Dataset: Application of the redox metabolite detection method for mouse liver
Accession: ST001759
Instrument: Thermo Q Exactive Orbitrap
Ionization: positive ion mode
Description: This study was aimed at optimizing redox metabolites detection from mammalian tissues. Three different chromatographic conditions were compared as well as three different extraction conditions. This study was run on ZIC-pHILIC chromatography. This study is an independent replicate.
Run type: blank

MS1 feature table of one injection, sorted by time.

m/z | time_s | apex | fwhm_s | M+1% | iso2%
146.081 | 1212 | 1.3e4 | 9 | - | -
327.078 | 1212 | 1.3e4 | 30 | - | -
482.405 | 1213 | 1.8e4 | 17 | - | -
344.227 | 1213 | 1.7e4 | 23 | - | -
550.810 | 1215 | 2.2e4 | 6 | - | -
188.942 | 1215 | 1.8e4 | 27 | - | -
466.828 | 1215 | 1.4e4 | 21 | - | -
324.859 | 1215 | 1.3e4 | 14 | - | -
155.990 | 1216 | 1.9e4 | 57 | - | -
125.036 | 1216 | 1.4e4 | 27 | - | -
155.082 | 1216 | 1.3e4 | 9 | - | -
400.350 | 1216 | 1.2e4 | 18 | - | -
403.304 | 1218 | 1.8e4 | 18 | - | -
220.919 | 1218 | 1.8e4 | 12 | - | -
230.175 | 1218 | 1.7e4 | 29 | - | -
116.016 | 1218 | 1.6e4 | 18 | - | -
221.074 | 1218 | 1.6e4 | 14 | - | -
100.024 | 1219 | 2.1e4 | 36 | - | -
300.201 | 1219 | 1.5e4 | 12 | - | -
279.180 | 1219 | 1.4e4 | 9 | - | -
400.882 | 1219 | 1.2e4 | 18 | - | -
157.086 | 1221 | 2.4e4 | 20 | - | -
155.047 | 1221 | 2.2e4 | 38 | - | -
576.410 | 1221 | 2.0e4 | 56 | - | -
293.174 | 1221 | 1.5e4 | 12 | - | -
204.123 | 1221 | 1.5e4 | 11 | - | -
199.133 | 1221 | 1.3e4 | 12 | - | -
358.890 | 1221 | 1.3e4 | 12 | - | -
124.041 | 1222 | 1.7e4 | 11 | - | -
195.138 | 1222 | 1.6e4 | 14 | - | -
130.123 | 1222 | 1.6e4 | 18 | - | -
98.096 | 1222 | 1.4e4 | 23 | - | -
126.128 | 1222 | 1.4e4 | 14 | - | -
286.212 | 1222 | 1.1e4 | 9 | - | -
173.081 | 1224 | 1.8e4 | 12 | - | -
187.945 | 1224 | 1.2e4 | 12 | - | -
234.149 | 1225 | 1.7e4 | 23 | - | -
118.065 | 1225 | 1.6e4 | 24 | - | -
182.009 | 1225 | 1.5e4 | 47 | - | -
484.839 | 1225 | 1.5e4 | 11 | - | -
193.134 | 1225 | 1.4e4 | 9 | - | -
240.943 | 1225 | 1.4e4 | 17 | - | -
136.112 | 1225 | 1.3e4 | 15 | - | -
198.149 | 1225 | 1.3e4 | 20 | - | -
140.082 | 1225 | 1.3e4 | 9 | - | -
322.905 | 1227 | 1.5e4 | 9 | - | -
326.146 | 1227 | 1.3e4 | 9 | - | -
88.112 | 1227 | 1.2e4 | 11 | - | -
317.149 | 1228 | 1.8e4 | 12 | - | -
322.295 | 1228 | 1.4e4 | 14 | - | -
186.112 | 1228 | 1.2e4 | 12 | - | -
160.901 | 1230 | 2.0e4 | 20 | - | -
418.893 | 1230 | 1.5e4 | 8 | - | -
231.159 | 1230 | 1.1e4 | 12 | - | -
344.887 | 1231 | 2.0e4 | 11 | - | -
324.859 | 1231 | 1.7e4 | 24 | - | -
371.315 | 1231 | 1.3e4 | 11 | - | -
499.205 | 1231 | 1.3e4 | 17 | - | -
193.122 | 1233 | 2.1e4 | 41 | - | -
416.871 | 1233 | 1.5e4 | 21 | - | -
329.015 | 1233 | 1.4e4 | 11 | - | -
159.100 | 1233 | 1.3e4 | 21 | - | -
294.206 | 1234 | 1.6e4 | 39 | - | -
274.959 | 1234 | 1.5e4 | 11 | - | -
260.997 | 1234 | 1.3e4 | 8 | - | -
189.123 | 1234 | 1.1e4 | 12 | - | -
178.969 | 1234 | 1.0e4 | 11 | - | -
204.123 | 1236 | 1.8e4 | 18 | - | -
225.148 | 1236 | 1.3e4 | 15 | - | -
311.164 | 1236 | 1.3e4 | 8 | - | -
108.044 | 1237 | 1.7e4 | 17 | - | -
234.923 | 1237 | 1.5e4 | 18 | - | -
240.096 | 1237 | 1.3e4 | 11 | - | -
375.902 | 1239 | 2.0e4 | 47 | - | -
146.926 | 1239 | 1.9e4 | 45 | - | -
178.956 | 1239 | 1.5e4 | 21 | - | -
211.096 | 1239 | 1.3e4 | 14 | - | -
167.143 | 1239 | 1.2e4 | 14 | - | -
156.945 | 1239 | 1.1e4 | 12 | - | -
184.133 | 1240 | 1.8e4 | 14 | - | -
125.037 | 1240 | 1.6e4 | 35 | - | -
187.144 | 1240 | 1.4e4 | 15 | - | -
127.050 | 1240 | 1.4e4 | 26 | - | -
148.025 | 1242 | 1.5e4 | 26 | - | -
146.081 | 1242 | 1.3e4 | 26 | - | -
346.981 | 1242 | 1.3e4 | 9 | - | -
213.094 | 1242 | 1.3e4 | 12 | - | -
279.180 | 1242 | 1.2e4 | 11 | - | -
244.933 | 1242 | 1.1e4 | 14 | - | -
210.112 | 1243 | 1.7e4 | 8 | - | -
127.087 | 1243 | 1.5e4 | 20 | - | -
403.305 | 1243 | 1.4e4 | 9 | - | -
211.133 | 1243 | 1.1e4 | 14 | - | -
317.149 | 1245 | 1.5e4 | 9 | - | -
185.092 | 1247 | 1.5e4 | 9 | - | -
121.086 | 1247 | 1.4e4 | 11 | - | -
116.016 | 1248 | 1.5e4 | 12 | - | -
232.154 | 1248 | 1.4e4 | 11 | - | -
344.887 | 1248 | 1.4e4 | 9 | - | -
235.154 | 1250 | 1.4e4 | 23 | - | -
155.154 | 1251 | 1.4e4 | 27 | - | -
141.127 | 1253 | 1.2e4 | 17 | - | -
